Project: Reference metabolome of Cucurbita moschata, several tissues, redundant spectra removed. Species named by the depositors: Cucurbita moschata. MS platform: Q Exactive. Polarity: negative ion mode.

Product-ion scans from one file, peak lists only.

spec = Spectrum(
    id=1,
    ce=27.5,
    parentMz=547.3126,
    peak_list=[(57.0333,4),(59.0125,21),(61.9870,7),(71.0125,10),(73.0281,2),(78.9578,9),(85.0282,26),(89.0232,9),(96.9685,3),(99.0804,2),(101.0232,9),(111.0075,2),(113.0233,5),(113.0960,2),(119.0339,3),(129.0182,2),(129.0912,4),(147.0289,2),(161.0449,4),(169.1228,3),(181.1226,4),(183.1383,2),(191.0191,6),(197.1177,9),(199.1330,5),(211.1335,20),(253.0928,33),(293.2121,14),(311.2227,100),(312.2261,10),(487.3289,3),(547.3195,7)]
)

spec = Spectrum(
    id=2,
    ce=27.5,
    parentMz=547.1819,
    peak_list=[(59.0125,10),(71.0124,6),(72.9917,3),(78.9577,3),(85.0282,2),(86.0236,7),(87.0075,100),(88.0028,21),(89.0232,5),(101.0232,4),(113.0230,2),(115.0026,6),(123.0442,3),(128.0343,4)]
)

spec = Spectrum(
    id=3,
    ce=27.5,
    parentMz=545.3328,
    peak_list=[(58.0047,3),(59.0125,100),(69.0330,3),(71.0125,40),(72.9918,4),(73.0282,9),(78.9578,9),(85.0282,14),(87.0073,4),(89.0231,20),(99.0077,5),(101.0233,27),(111.0803,13),(113.0233,16),(119.0338,7),(121.0286,3),(131.0490,3),(143.0337,3),(152.9952,4),(159.0291,4),(161.0448,22),(169.1226,4),(197.1176,58),(199.1331,7),(211.1340,6),(227.1288,5),(253.0925,39),(263.2018,4),(291.1662,3),(291.1965,26),(292.2001,4),(309.2071,80),(310.2094,9),(369.1133,4),(485.3124,31),(486.3154,4)]
)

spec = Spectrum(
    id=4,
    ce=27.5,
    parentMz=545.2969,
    peak_list=[(57.0332,2),(59.0125,39),(71.0126,15),(71.0489,2),(73.0282,6),(83.0126,3),(85.0283,8),(89.0231,9),(101.0232,15),(111.0077,3),(113.0232,6),(119.0339,4),(161.0445,6),(171.1017,2),(195.1386,6),(197.0271,2),(207.1384,3),(207.1752,3),(211.1332,8),(221.1540,6),(223.1699,20),(233.1539,11),(235.1700,3),(251.1651,66),(252.1685,6),(253.0927,45),(273.1858,4),(281.0587,3),(291.1968,20),(292.1998,2),(309.2071,100),(310.2104,8),(485.3131,5)]
)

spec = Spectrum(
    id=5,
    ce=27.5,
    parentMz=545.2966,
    peak_list=[(57.0332,2),(59.0125,21),(71.0125,10),(73.0283,4),(85.0283,4),(89.0231,9),(97.0282,7),(97.0646,4),(101.0232,12),(111.0806,3),(113.0232,5),(119.0337,3),(161.0445,6),(171.1019,5),(179.0553,2),(183.1383,4),(193.1224,2),(195.1382,5),(197.1177,10),(209.1540,4),(211.1335,4),(223.1694,4),(233.1541,4),(251.1651,11),(253.0926,42),(254.0956,2),(273.1871,2),(291.1966,28),(292.2007,3),(309.2070,100),(310.2106,11)]
)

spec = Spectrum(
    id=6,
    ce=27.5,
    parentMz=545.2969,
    peak_list=[(59.0125,33),(71.0125,16),(73.0282,4),(85.0282,5),(87.0076,2),(89.0232,13),(101.0232,15),(111.0804,18),(113.0233,8),(119.0339,4),(161.0448,11),(169.1227,6),(179.0550,3),(197.1176,75),(198.1205,4),(199.1330,6),(211.1333,10),(253.0926,53),(254.0958,2),(263.2013,6),(265.1815,3),(273.1859,2),(291.1966,29),(292.2004,4),(309.2069,100),(310.2107,10),(485.3116,9)]
)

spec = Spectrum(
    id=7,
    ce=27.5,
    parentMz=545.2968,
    peak_list=[(59.0125,16),(69.0333,2),(71.0125,10),(85.0282,5),(89.0232,10),(97.0283,11),(101.0232,10),(111.0804,10),(113.0234,6),(119.0337,3),(137.0964,4),(161.0445,5),(169.1224,3),(171.1017,8),(197.1176,47),(198.1213,2),(199.1335,3),(211.1332,7),(225.1491,2),(249.1492,8),(253.0927,45),(263.2011,2),(291.1966,24),(292.2007,2),(309.2070,100),(310.2105,9)]
)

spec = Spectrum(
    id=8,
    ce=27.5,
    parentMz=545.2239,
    peak_list=[(59.0126,5),(71.0125,3),(72.9918,14),(75.0074,10),(88.9867,2),(89.0232,4),(101.0232,2),(119.0338,2),(133.0496,100),(134.0528,2),(179.0556,2),(205.1229,4),(249.1132,4),(429.1765,4),(545.2239,9)]
)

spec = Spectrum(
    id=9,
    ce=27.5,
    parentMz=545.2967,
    peak_list=[(59.0125,15),(71.0125,10),(73.0282,2),(85.0283,3),(89.0232,10),(97.0284,3),(101.0232,11),(111.0804,18),(113.0232,5),(119.0335,4),(161.0447,5),(169.1227,8),(197.1176,85),(198.1209,4),(199.1332,5),(211.1333,11),(227.1287,3),(253.0927,45),(263.2018,4),(265.1806,2),(273.1862,2),(291.1964,38),(292.2002,3),(309.2070,100),(310.2108,10)]
)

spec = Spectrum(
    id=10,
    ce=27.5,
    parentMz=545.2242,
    peak_list=[(59.0125,15),(71.0126,10),(72.9918,17),(75.0074,10),(85.0281,6),(89.0232,11),(96.9591,5),(101.0232,7),(111.0076,2),(113.0232,4),(119.0339,6),(133.0496,100),(134.0529,2),(161.0447,2),(161.1327,4),(179.0554,5),(205.1228,12),(249.1132,17),(429.1763,30),(430.1817,4),(545.2239,17)]
)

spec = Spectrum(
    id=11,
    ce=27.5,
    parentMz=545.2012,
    peak_list=[(57.0334,3),(59.0124,5),(71.0125,3),(75.0076,2),(78.9578,48),(96.9587,2),(96.9685,11),(101.0230,2),(115.0025,1),(125.0957,1),(127.1114,2),(128.0343,2),(131.0344,1),(133.0129,2),(143.0452,2),(152.9950,34),(161.0448,2),(171.1024,2),(207.1392,1),(209.1179,2),(211.1333,4),(221.0662,4),(229.1443,65),(230.1479,3),(241.0117,24),(272.0890,1),(306.0767,4),(315.0490,5),(365.1367,7),(545.2003,100)]
)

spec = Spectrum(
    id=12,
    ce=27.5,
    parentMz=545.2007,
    peak_list=[(57.0331,2),(78.9578,65),(96.9588,5),(96.9683,16),(125.0959,4),(127.1118,3),(152.9950,82),(167.1435,2),(171.1017,2),(209.1181,3),(211.1332,8),(223.0020,4),(229.1441,100),(230.1480,6),(241.0116,24),(277.1233,2),(315.0493,5),(365.1366,5),(383.1482,13),(545.2001,92)]
)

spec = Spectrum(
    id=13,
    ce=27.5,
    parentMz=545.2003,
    peak_list=[(59.0123,5),(75.0075,2),(78.9578,68),(85.0284,2),(96.9588,3),(96.9687,14),(125.0963,5),(127.1114,4),(128.0341,3),(143.0451,3),(152.9949,42),(155.1433,3),(209.1183,2),(211.1333,6),(229.1441,95),(230.1470,6),(241.0113,28),(282.2176,2),(315.0478,5),(365.1364,6),(545.1995,100)]
)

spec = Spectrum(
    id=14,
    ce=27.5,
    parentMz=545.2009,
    peak_list=[(78.9578,60),(96.9686,11),(125.0961,2),(127.1117,3),(152.9950,64),(167.1440,3),(171.0055,2),(171.1018,5),(209.1178,4),(211.1337,13),(223.0011,6),(229.1442,100),(230.1484,5),(241.0118,23),(315.0485,7),(545.2006,83)]
)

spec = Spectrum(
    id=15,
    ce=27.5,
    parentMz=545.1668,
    peak_list=[(58.0046,9),(59.0125,100),(61.9868,5),(71.0126,63),(72.9918,14),(73.0283,11),(74.0235,5),(75.0076,13),(76.0826,5),(78.9578,25),(84.0019,5),(85.0283,14),(89.0232,89),(94.9922,6),(96.9588,9),(101.0230,34),(113.0234,30),(119.0341,32),(122.9845,6),(128.0344,5),(131.0494,7),(133.0499,50),(143.0339,8),(151.8263,5),(152.9949,11),(161.0447,14),(165.1276,5),(179.0558,37),(249.1127,5),(279.1032,17),(441.1541,23),(444.3742,5),(453.2485,6),(455.9281,5),(466.6954,6),(533.3846,5)]
)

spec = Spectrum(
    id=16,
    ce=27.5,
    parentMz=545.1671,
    peak_list=[(59.0124,4),(78.9577,3),(87.0075,4),(130.0412,6),(131.0493,38),(149.0600,9),(259.0764,3),(260.0837,2),(261.0917,12),(279.1027,100),(280.1061,8)]
)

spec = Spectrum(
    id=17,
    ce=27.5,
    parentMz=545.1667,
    peak_list=[(59.0124,7),(69.9265,10),(71.0127,4),(78.9577,6),(86.0236,3),(87.0074,4),(89.0233,3),(96.9587,3),(101.0231,3),(130.0412,8),(131.0492,40),(149.0597,8),(152.9949,5),(205.1205,2),(232.0876,2),(249.1133,3),(260.0822,2),(261.0919,11),(279.1027,100),(280.1057,8),(429.1755,5),(509.2916,2)]
)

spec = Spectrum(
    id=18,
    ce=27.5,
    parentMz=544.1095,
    peak_list=[(65.0020,5),(96.9589,5),(107.0127,7),(151.0028,31),(160.0395,4),(161.0237,5),(169.0134,4),(178.9978,19),(187.0265,4),(199.0394,7),(215.0349,4),(227.0346,7),(243.0296,15),(255.0297,13),(256.0355,4),(267.0293,6),(271.0247,37),(272.0321,19),(273.0408,4),(282.0411,4),(283.0236,6),(294.0418,11),(295.0232,13),(299.0195,100),(300.0263,27),(301.0349,14),(310.0356,10),(312.0271,4),(313.0351,13),(322.0355,16),(339.0382,58),(340.0458,46),(477.1036,11),(504.0905,19),(517.0972,4),(544.1097,82)]
)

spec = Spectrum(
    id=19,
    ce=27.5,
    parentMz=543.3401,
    peak_list=[(59.0124,7),(60.9917,4),(72.9918,44),(75.0073,7),(78.9578,10),(80.9638,9),(81.0334,10),(83.0490,36),(85.0282,9),(88.9867,34),(89.0231,7),(90.0184,11),(90.9848,4),(90.9910,8),(91.0024,24),(152.9947,5),(191.0186,5),(207.1498,6),(209.0294,7),(209.1177,8),(224.1762,8),(225.1604,14),(241.0114,4),(333.2287,12),(351.2405,6),(369.2532,4),(447.2972,20),(448.2996,9),(449.3131,35),(450.3159,16),(451.3285,100),(452.3322,14),(465.3079,23),(466.3104,12),(483.3170,8),(525.1633,6)]
)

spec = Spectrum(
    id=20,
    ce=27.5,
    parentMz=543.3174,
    peak_list=[(59.0125,100),(71.0125,28),(73.0282,9),(83.0125,4),(85.0282,11),(87.0076,2),(87.0439,7),(89.0232,13),(95.0126,2),(99.0075,3),(101.0232,20),(101.0596,7),(113.0232,17),(119.0339,5),(143.0341,4),(161.0445,7),(179.0552,2),(339.2536,5),(395.2434,5),(483.2961,24),(484.3007,4),(501.3067,19),(502.3097,3)]
)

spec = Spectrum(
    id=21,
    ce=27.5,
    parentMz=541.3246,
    peak_list=[(59.0125,4),(60.9918,14),(72.9917,2),(75.0074,3),(78.9577,2),(85.0282,4),(88.0028,8),(88.9868,100),(89.0231,18),(90.0183,3),(449.3123,3)]
)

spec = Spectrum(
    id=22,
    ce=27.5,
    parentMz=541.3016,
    peak_list=[(59.0125,100),(71.0125,43),(73.0282,24),(83.0126,7),(85.0282,11),(87.0075,2),(89.0232,20),(95.0125,4),(101.0232,26),(113.0233,33),(119.0340,7),(131.0338,2),(143.0339,3),(149.0442,2),(161.0446,9),(179.0553,4),(481.2802,6),(499.2919,5)]
)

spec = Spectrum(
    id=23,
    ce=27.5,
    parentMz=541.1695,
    peak_list=[(59.0125,16),(71.0125,10),(78.9578,9),(85.0282,3),(89.0232,10),(96.9687,2),(101.0231,6),(113.0231,4),(117.0031,2),(119.0337,5),(119.0493,3),(121.0285,21),(128.0347,2),(130.0414,6),(130.0861,3),(131.0493,41),(132.0526,2),(141.0154,5),(149.0594,9),(152.9950,6),(161.0444,2),(179.0545,4),(211.1329,3),(233.0985,2),(259.0759,3),(260.0840,3),(261.0915,11),(262.0981,4),(269.1191,3),(277.0846,2),(279.1027,100),(280.1065,8),(285.0888,2),(303.0991,2),(328.2190,2),(361.1045,9)]
)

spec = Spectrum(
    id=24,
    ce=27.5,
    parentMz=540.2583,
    peak_list=[(57.0330,2),(59.0124,2),(69.9595,2),(69.9635,2),(78.9578,54),(83.0491,4),(85.0284,1),(87.0439,3),(95.0493,4),(96.9684,3),(97.0647,2),(106.0412,2),(123.0806,2),(125.0961,2),(127.1116,2),(140.0110,12),(152.9947,5),(153.0911,1),(163.1120,2),(171.0056,2),(171.1019,22),(172.1062,1),(196.0374,9),(201.1129,5),(209.1175,2),(214.0484,4),(237.1496,11),(249.1495,3),(255.1583,2),(267.1599,2),(285.1708,2),(289.1817,1),(325.2021,4),(343.2123,23),(344.2163,2),(540.2581,100)]
)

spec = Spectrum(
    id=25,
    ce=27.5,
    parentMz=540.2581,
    peak_list=[(59.0124,2),(69.0333,3),(71.0124,2),(71.0488,3),(78.9578,54),(83.0490,8),(87.0439,3),(95.0491,5),(96.9684,7),(97.0644,4),(106.0413,5),(109.0649,2),(125.0964,2),(135.0806,11),(140.0109,14),(152.9949,8),(153.0913,3),(171.1018,39),(196.0371,12),(201.1123,6),(207.1021,3),(209.1183,2),(209.1528,2),(214.0482,4),(225.1126,4),(237.1495,10),(249.1500,6),(255.1594,4),(259.0227,2),(267.1593,2),(285.1710,4),(289.1808,2),(325.2037,3),(343.2124,33),(344.2164,3),(540.2578,100)]
)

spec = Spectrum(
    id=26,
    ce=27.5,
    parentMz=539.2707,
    peak_list=[(59.0125,11),(71.0125,3),(85.0283,2),(89.0232,2),(101.0231,3),(183.1383,5),(193.1230,2),(211.1334,100),(212.1368,7),(253.0926,11),(301.1454,2),(302.1484,3),(303.1504,4),(447.2244,9)]
)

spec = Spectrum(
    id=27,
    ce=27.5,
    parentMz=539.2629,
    peak_list=[(59.0126,6),(78.9578,23),(96.9686,3),(99.0804,3),(113.0961,3),(129.0909,6),(151.1117,2),(152.9949,21),(169.1225,5),(171.0060,3),(171.1019,2),(181.1228,6),(183.1387,3),(193.1229,2),(197.1178,14),(199.1334,6),(211.1335,20),(227.0318,3),(245.0437,4),(275.2011,2),(293.2120,16),(311.2227,100),(312.2272,7),(539.2617,68)]
)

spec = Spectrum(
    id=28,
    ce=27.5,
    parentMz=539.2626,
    peak_list=[(57.0331,1),(59.0126,5),(61.9868,2),(69.8917,3),(71.0124,1),(78.9578,34),(96.9680,3),(99.0802,2),(113.0961,2),(129.0908,4),(139.1113,1),(151.1116,1),(152.9948,50),(169.1227,3),(171.0059,3),(171.0770,1),(171.1012,3),(181.1227,3),(183.1379,1),(193.1226,2),(197.1178,10),(199.1324,4),(211.1334,14),(227.0322,5),(245.0426,2),(275.2026,1),(293.2121,11),(311.2224,45),(312.2260,5),(447.2161,2),(503.3364,2),(539.2623,100)]
)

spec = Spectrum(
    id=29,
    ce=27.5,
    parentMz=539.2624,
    peak_list=[(59.0125,5),(61.9869,2),(71.0124,1),(78.9578,37),(96.9683,3),(99.0802,2),(113.0962,2),(128.0342,1),(129.0912,3),(139.1116,1),(151.1117,1),(152.9949,47),(153.1273,1),(169.1226,4),(171.0060,4),(171.1015,2),(181.1225,3),(183.1380,2),(193.1232,2),(197.1177,11),(199.1334,6),(211.1336,15),(227.0320,5),(245.0430,2),(275.2021,1),(293.2122,11),(294.2169,1),(311.2227,45),(312.2256,4),(447.2169,2),(503.3385,2),(539.2626,100)]
)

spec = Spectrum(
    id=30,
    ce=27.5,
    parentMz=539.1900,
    peak_list=[(57.0332,2),(59.0126,7),(61.9869,3),(69.0333,3),(71.0124,4),(78.9578,84),(83.0490,2),(96.9686,13),(140.0112,2),(152.9949,100),(167.1067,5),(171.0059,4),(179.1441,7),(195.1384,15),(205.1225,10),(211.1338,5),(223.0009,10),(223.1335,62),(224.1362,3),(241.0118,27),(259.0221,2),(315.0489,17),(343.2128,4),(521.2181,2),(539.1889,98)]
)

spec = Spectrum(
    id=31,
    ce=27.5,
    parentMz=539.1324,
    peak_list=[(59.0124,4),(71.0125,3),(78.9578,59),(89.0232,3),(96.9685,100),(539.1339,6)]
)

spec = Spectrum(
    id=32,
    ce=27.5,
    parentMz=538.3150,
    peak_list=[(59.0125,30),(78.9578,19),(152.9950,3),(168.0423,4),(224.0689,7),(239.2013,100),(240.2043,8),(464.2780,51),(465.2809,5)]
)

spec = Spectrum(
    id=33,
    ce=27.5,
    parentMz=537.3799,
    peak_list=[(59.0125,100),(78.9578,7),(152.9949,3),(459.3472,2),(477.3596,4)]
)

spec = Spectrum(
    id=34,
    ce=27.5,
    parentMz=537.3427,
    peak_list=[(71.0489,4),(78.9578,3),(97.0284,3),(97.0648,2),(99.0076,39),(123.0800,2),(125.0962,13),(126.9946,3),(153.1279,3),(163.1123,8),(171.1016,4),(181.1227,23),(197.1179,8),(199.1327,4),(207.1016,19),(225.1127,51),(226.1165,3),(243.1235,38),(244.1272,2),(293.2124,7),(311.2227,100),(312.2268,9),(519.3324,9),(537.3436,43)]
)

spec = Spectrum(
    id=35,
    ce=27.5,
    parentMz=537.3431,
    peak_list=[(59.0124,2),(68.0242,3),(71.0488,4),(97.0282,3),(97.0647,2),(99.0075,18),(125.0961,7),(153.1278,3),(163.1121,8),(181.1226,26),(197.1173,2),(199.1335,6),(207.1021,20),(225.1126,31),(226.1158,2),(243.1235,36),(244.1271,2),(293.2121,8),(311.2226,100),(312.2266,10),(519.3305,4),(537.3429,22)]
)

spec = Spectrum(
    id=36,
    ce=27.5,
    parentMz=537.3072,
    peak_list=[(59.0125,100),(171.1019,15),(209.1181,2),(211.1339,3),(233.1554,2),(249.1486,4),(301.1244,2),(316.1469,6),(459.2752,14),(477.2856,10)]
)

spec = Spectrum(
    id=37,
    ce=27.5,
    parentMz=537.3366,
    peak_list=[(58.0283,6),(70.0285,33),(71.0126,2),(71.0489,20),(72.0078,2),(87.0550,6),(99.0437,5),(116.0705,3),(128.0707,26),(130.0322,27),(146.0813,75),(147.0588,3),(147.0851,3),(199.1085,5),(217.1190,16),(229.1013,2),(259.1123,17),(277.1225,100),(277.2169,65),(278.1265,5),(278.2210,6),(336.2363,4),(347.2699,4),(407.2756,3)]
)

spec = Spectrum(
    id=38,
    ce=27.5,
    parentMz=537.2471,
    peak_list=[(57.0331,2),(59.0126,2),(71.0490,13),(75.0075,3),(78.9578,29),(96.9682,2),(97.0646,4),(121.1012,6),(125.0963,8),(137.0961,16),(152.9950,34),(171.0054,4),(171.1019,26),(185.1177,8),(197.1177,2),(223.1714,2),(227.0324,2),(237.1487,2),(245.0429,4),(251.1653,27),(252.1684,2),(291.1967,47),(292.2008,4),(309.2071,100),(310.2095,8),(505.1802,2),(537.2472,98)]
)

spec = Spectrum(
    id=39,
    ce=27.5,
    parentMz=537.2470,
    peak_list=[(59.0124,3),(69.0334,1),(71.0489,2),(78.9578,32),(96.9683,3),(150.9797,1),(152.9949,41),(153.9981,1),(171.0056,4),(195.1380,6),(207.1382,3),(207.1744,3),(221.1537,3),(223.1695,14),(227.0323,3),(233.1547,9),(235.1700,1),(245.0423,2),(247.2077,1),(251.1651,38),(252.1689,3),(291.1967,4),(309.2072,42),(310.2105,4),(445.2001,2),(471.1213,1),(537.2469,100)]
)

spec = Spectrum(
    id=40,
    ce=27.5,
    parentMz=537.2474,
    peak_list=[(59.0125,7),(69.0332,3),(71.0490,3),(78.9578,29),(83.0490,2),(96.9683,2),(152.9949,28),(171.0050,5),(195.1382,13),(207.1385,4),(207.1745,6),(221.1542,5),(223.1699,27),(224.1734,2),(233.1542,15),(235.1702,3),(243.1236,3),(245.0430,5),(251.1652,69),(252.1690,5),(291.1965,11),(309.2072,100),(310.2115,8),(537.2467,94)]
)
